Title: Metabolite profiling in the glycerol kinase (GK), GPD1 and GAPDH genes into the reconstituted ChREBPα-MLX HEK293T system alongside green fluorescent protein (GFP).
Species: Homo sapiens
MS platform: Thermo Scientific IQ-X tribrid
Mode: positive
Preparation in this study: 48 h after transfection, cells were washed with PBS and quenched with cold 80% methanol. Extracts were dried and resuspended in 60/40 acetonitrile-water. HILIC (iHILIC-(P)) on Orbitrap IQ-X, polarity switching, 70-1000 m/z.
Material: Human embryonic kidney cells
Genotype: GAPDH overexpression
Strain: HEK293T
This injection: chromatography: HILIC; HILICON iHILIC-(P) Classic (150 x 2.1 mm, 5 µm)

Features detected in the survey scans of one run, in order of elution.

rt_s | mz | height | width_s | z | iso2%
225 | 172.074 | 6.3e4 | 15 | - | -
225 | 313.176 | 5.6e4 | 48 | - | -
227 | 163.108 | 1.2e5 | 9 | - | -
227 | 257.150 | 6.7e4 | 89 | - | -
228 | 427.037 | 8.4e4 | 21 | - | -
228 | 223.027 | 8.3e4 | 10 | - | -
228 | 295.048 | 8.0e4 | 10 | - | -
228 | 171.085 | 5.4e4 | 17 | - | -
228 | 245.113 | 4.9e4 | 12 | - | -
228 | 151.006 | 4.6e4 | 12 | - | -
228 | 340.358 | 4.5e4 | 6 | - | -
229 | 245.150 | 7.1e4 | 29 | - | -
229 | 195.062 | 5.1e4 | 12 | - | -
231 | 187.058 | 4.2e5 | 10 | - | -
231 | 147.065 | 3.8e5 | 13 | - | -
231 | 203.032 | 3.4e5 | 10 | - | -
231 | 176.092 | 3.1e5 | 19 | - | -
231 | 85.029 | 1.7e5 | 13 | - | -
231 | 92.037 | 1.4e5 | 56 | - | -
231 | 343.198 | 1.1e5 | 28 | - | -
231 | 89.060 | 6.6e4 | 22 | - | -
231 | 515.210 | 5.5e4 | 4 | - | -
231 | 727.388 | 5.5e4 | 13 | - | -
231 | 138.055 | 4.4e4 | 34 | - | -
231 | 160.133 | 4.2e4 | 12 | - | -
231 | 127.087 | 4.1e4 | 28 | - | -
232 | 305.125 | 6.6e5 | 7 | 1 | -
232 | 454.186 | 5.7e5 | 6 | - | -
232 | 196.097 | 3.8e5 | 4 | - | -
232 | 208.064 | 3.5e5 | 6 | - | -
232 | 180.077 | 3.5e5 | 4 | - | -
232 | 128.071 | 3.3e5 | 79 | - | -
232 | 103.039 | 3.0e5 | 16 | - | -
232 | 289.122 | 2.8e5 | 10 | 1 | -
232 | 119.070 | 2.7e5 | 17 | - | -
232 | 199.085 | 2.7e5 | 4 | - | -
232 | 158.081 | 2.6e5 | 22 | - | -
232 | 346.161 | 2.5e5 | 7 | - | -
232 | 224.074 | 2.4e5 | 12 | 1 | -
232 | 323.106 | 2.2e5 | 4 | - | -
232 | 204.123 | 2.0e5 | 16 | - | -
232 | 255.145 | 1.4e5 | 9 | - | -
232 | 205.118 | 1.3e5 | 4 | - | -
232 | 87.044 | 1.3e5 | 20 | - | -
232 | 212.032 | 1.3e5 | 4 | - | -
232 | 290.143 | 1.2e5 | 4 | - | -
232 | 196.058 | 1.2e5 | 4 | - | -
232 | 384.117 | 1.0e5 | 12 | - | -
232 | 227.043 | 6.1e4 | 6 | - | -
232 | 368.143 | 5.9e4 | 17 | - | -
232 | 127.050 | 5.6e4 | 19 | - | -
232 | 290.241 | 5.3e4 | 13 | - | -
232 | 237.196 | 4.4e4 | 37 | - | -
234 | 201.052 | 6.3e5 | 6 | - | -
234 | 95.060 | 5.9e5 | 6 | - | -
234 | 631.804 | 5.7e5 | 7 | - | -
234 | 158.118 | 5.7e5 | 12 | 1 | -
234 | 301.176 | 5.7e5 | 6 | - | -
234 | 148.061 | 3.9e5 | 6 | - | -
234 | 246.145 | 3.3e5 | 6 | - | -
234 | 157.061 | 2.9e5 | 7 | - | -
234 | 277.101 | 2.6e5 | 7 | - | -
234 | 290.135 | 2.3e5 | 6 | - | -
234 | 243.116 | 2.0e5 | 7 | - | -
234 | 329.182 | 2.0e5 | 9 | - | -
234 | 272.161 | 1.9e5 | 6 | - | -
234 | 310.129 | 1.8e5 | 6 | - | -
234 | 102.055 | 1.8e5 | 7 | - | -
234 | 276.127 | 1.5e5 | 4 | - | -
234 | 373.209 | 1.3e5 | 6 | - | -
234 | 253.118 | 1.3e5 | 6 | - | -
234 | 328.097 | 1.1e5 | 4 | - | -
234 | 652.734 | 1.0e5 | 6 | - | -
234 | 160.043 | 8.4e4 | 7 | - | -
234 | 303.167 | 6.9e4 | 6 | - | -
234 | 302.171 | 6.7e4 | 6 | - | -
234 | 443.214 | 6.4e4 | 7 | - | -
234 | 193.002 | 5.6e4 | 21 | - | -
235 | 233.152 | 5.4e5 | 15 | - | -
235 | 164.038 | 5.4e5 | 6 | - | -
235 | 727.836 | 4.8e5 | 6 | - | -
235 | 173.081 | 4.3e5 | 15 | - | -
235 | 146.027 | 2.7e5 | 6 | - | -
235 | 208.170 | 1.6e5 | 211 | - | -
235 | 175.108 | 1.2e5 | 9 | - | -
235 | 257.054 | 1.2e5 | 7 | - | -
235 | 130.050 | 1.1e5 | 7 | - | -
235 | 238.109 | 9.5e4 | 7 | - | -
235 | 309.144 | 7.7e4 | 6 | - | -
235 | 241.080 | 7.7e4 | 6 | - | -
235 | 199.144 | 6.1e4 | 13 | - | -
235 | 231.225 | 5.2e4 | 16 | - | -
235 | 212.103 | 5.1e4 | 7 | - | -
235 | 302.135 | 5.0e4 | 15 | - | -
235 | 205.064 | 4.8e4 | 6 | - | -
235 | 382.173 | 4.2e4 | 11 | - | -
235 | 408.369 | 3.9e4 | 38 | - | -
237 | 371.168 | 4.2e5 | 8 | - | -
237 | 219.098 | 1.4e5 | 10 | - | -
237 | 137.059 | 9.6e4 | 12 | - | -
237 | 601.335 | 6.1e4 | 33 | - | -
237 | 89.071 | 5.6e4 | 11 | - | -
237 | 248.150 | 4.0e4 | 8 | - | -
238 | 114.068 | 6.1e5 | 14 | - | -
238 | 114.070 | 4.3e5 | 12 | - | -
238 | 114.061 | 2.8e5 | 6 | - | -
238 | 422.214 | 1.6e5 | 11 | - | -
238 | 201.087 | 1.5e5 | 11 | - | -
238 | 114.072 | 1.4e5 | 11 | - | -
238 | 269.125 | 1.4e5 | 9 | - | -
238 | 182.081 | 9.5e4 | 9 | - | -
238 | 366.096 | 7.7e4 | 11 | - | -
238 | 166.098 | 7.0e4 | 18 | - | -
238 | 214.144 | 6.3e4 | 17 | - | -
240 | 115.063 | 5.5e5 | 11 | 1 | -
240 | 152.022 | 2.2e5 | 8 | - | -
240 | 207.124 | 1.8e5 | 17 | - | -
240 | 86.071 | 1.6e5 | 9 | - | -
240 | 228.122 | 1.5e5 | 8 | - | -
240 | 350.121 | 9.0e4 | 8 | - | -
240 | 231.098 | 7.2e4 | 9 | - | -
240 | 72.081 | 7.1e4 | 12 | - | -
240 | 133.079 | 5.0e4 | 28 | - | -
241 | 162.022 | 4.6e5 | 9 | 1 | -
241 | 115.087 | 1.3e5 | 14 | - | -
241 | 136.048 | 1.0e5 | 11 | - | -
241 | 250.988 | 4.6e4 | 14 | - | -
243 | 311.128 | 7.9e4 | 9 | - | -
243 | 316.137 | 5.2e4 | 8 | - | -
244 | 214.065 | 1.5e5 | 14 | - | -
244 | 325.155 | 1.3e5 | 12 | - | -
244 | 279.132 | 1.1e5 | 8 | - | -
244 | 159.113 | 6.5e4 | 9 | - | -
244 | 174.113 | 4.6e4 | 21 | - | -
244 | 226.144 | 4.1e4 | 27 | - | -
246 | 186.076 | 2.7e5 | 8 | 1 | -
246 | 274.165 | 2.0e5 | 14 | - | -
246 | 242.114 | 1.0e5 | 11 | - | -
246 | 260.124 | 9.9e4 | 6 | - | -
246 | 195.113 | 6.4e4 | 18 | - | -
246 | 204.044 | 6.4e4 | 12 | - | -
246 | 250.129 | 6.2e4 | 9 | - | -
246 | 176.128 | 4.6e4 | 11 | - | -
246 | 206.103 | 4.6e4 | 8 | - | -
246 | 140.071 | 4.3e4 | 11 | - | -
248 | 158.081 | 6.1e5 | 8 | 1 | -
248 | 126.066 | 2.7e5 | 9 | 1 | -
248 | 342.170 | 2.7e5 | 12 | - | -
248 | 110.060 | 6.0e4 | 9 | - | -
248 | 210.076 | 5.8e4 | 10 | - | -
249 | 201.124 | 4.6e5 | 10 | 1 | -
249 | 975.384 | 1.5e5 | 9 | 1 | 30
249 | 455.218 | 1.4e5 | 18 | 1 | -
249 | 323.107 | 9.6e4 | 15 | 1 | -
249 | 237.091 | 7.5e4 | 19 | - | -
251 | 499.187 | 5.5e5 | 12 | 1 | 9
251 | 737.286 | 3.8e5 | 9 | 1 | 17
251 | 715.304 | 3.7e5 | 10 | 1 | 20
251 | 753.260 | 3.3e5 | 9 | 1 | 24
251 | 239.088 | 1.2e5 | 12 | - | -
251 | 953.402 | 9.7e4 | 9 | 1 | 28
251 | 409.212 | 8.9e4 | 13 | 1 | -
251 | 239.084 | 7.0e4 | 9 | - | -
251 | 991.358 | 6.0e4 | 9 | - | -
252 | 137.046 | 6.6e5 | 10 | 1 | -
252 | 192.069 | 2.8e5 | 7 | - | -
252 | 162.113 | 1.6e5 | 10 | - | -
252 | 226.180 | 1.3e5 | 39 | - | -
252 | 227.114 | 1.0e5 | 10 | - | -
252 | 132.066 | 9.3e4 | 10 | - | -
252 | 404.172 | 8.1e4 | 10 | - | -
252 | 284.161 | 6.6e4 | 18 | - | -
252 | 204.087 | 6.4e4 | 30 | - | -
252 | 167.070 | 6.3e4 | 7 | - | -
252 | 170.093 | 5.6e4 | 12 | - | -
252 | 157.134 | 4.0e4 | 21 | - | -
254 | 266.056 | 3.3e5 | 10 | 1 | 9
254 | 450.195 | 2.5e5 | 16 | - | -
254 | 250.082 | 2.2e5 | 13 | - | -
254 | 152.032 | 1.1e5 | 6 | - | -
254 | 168.006 | 1.0e5 | 7 | - | -
254 | 260.186 | 1.0e5 | 27 | - | -
254 | 276.127 | 5.4e4 | 15 | - | -
254 | 154.086 | 4.9e4 | 18 | - | -
254 | 408.199 | 4.8e4 | 9 | - | -
254 | 259.093 | 4.1e4 | 7 | - | -
255 | 466.198 | 4.7e5 | 9 | 1 | -
255 | 275.106 | 3.3e5 | 9 | 1 | -
255 | 120.066 | 2.4e5 | 21 | - | -
255 | 221.092 | 2.1e5 | 7 | 1 | -
255 | 275.161 | 1.4e5 | 9 | - | -
255 | 330.060 | 1.0e5 | 9 | - | -
255 | 234.077 | 9.4e4 | 13 | - | -
255 | 306.077 | 8.6e4 | 12 | - | -
255 | 203.082 | 8.3e4 | 7 | - | -
255 | 568.159 | 6.8e4 | 7 | - | -
255 | 309.145 | 6.2e4 | 9 | - | -
255 | 314.171 | 4.0e4 | 13 | - | -
255 | 305.171 | 3.9e4 | 10 | - | -
256 | 132.102 | 6.5e5 | 21 | 1 | -
